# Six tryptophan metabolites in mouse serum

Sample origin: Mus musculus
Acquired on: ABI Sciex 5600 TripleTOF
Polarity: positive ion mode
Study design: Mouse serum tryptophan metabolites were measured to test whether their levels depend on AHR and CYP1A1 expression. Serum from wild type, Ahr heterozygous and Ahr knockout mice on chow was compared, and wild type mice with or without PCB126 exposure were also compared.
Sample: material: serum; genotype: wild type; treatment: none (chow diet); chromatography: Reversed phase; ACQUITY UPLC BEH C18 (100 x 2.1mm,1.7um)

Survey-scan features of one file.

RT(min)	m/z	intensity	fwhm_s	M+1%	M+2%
10.92	326.1661	2.0e2	18	-	-
10.97	987.0166	5.1e2	16	-	-
10.97	982.9261	4.1e2	23	-	-
11.01	253.1413	1.2e3	13	-	-
11.01	357.1895	6.0e2	18	35	-
11.01	981.9351	1.5e2	21	-	-
11.01	113.9610	1.5e2	16	-	-
11.05	538.2801	8.7e2	13	34	-
11.05	480.2766	7.6e2	18	-	-
11.05	365.1935	5.7e2	8	-	-
11.05	213.1085	4.2e2	44	-	-
11.05	563.3374	3.9e2	13	-	-
11.05	199.1321	3.7e2	10	-	-
11.05	519.3089	2.2e2	16	-	-
11.05	211.1319	2.1e2	18	-	-
11.05	320.1643	1.7e2	18	-	-
11.05	250.1759	1.1e2	23	-	-
11.10	337.2525	1.1e3	10	-	-
11.10	462.2661	1.1e3	16	37	-
11.10	503.2321	9.4e2	16	-	-
11.10	453.1734	3.4e2	10	-	-
11.10	560.2619	3.3e2	23	-	-
11.10	785.4810	3.3e2	13	-	-
11.10	236.1648	1.7e2	13	-	-
11.14	549.2361	1.1e3	16	-	-
11.14	229.1431	9.3e2	10	-	-
11.14	392.2270	6.3e2	10	-	-
11.14	420.2570	5.2e2	18	-	-
11.14	266.1726	2.9e2	31	-	-
11.14	295.1520	2.8e2	13	-	-
11.14	269.1370	2.8e2	21	-	-
11.14	419.1644	2.6e2	18	-	-
11.14	371.2580	2.1e2	13	-	-
11.14	526.2918	2.0e2	26	-	-
11.14	217.1050	1.8e2	16	-	-
11.14	487.3017	1.6e2	10	-	-
11.18	277.1412	9.2e2	16	-	-
11.18	325.1578	3.3e2	16	-	-
11.18	283.1508	3.2e2	21	-	-
11.18	780.5482	3.1e2	28	-	-
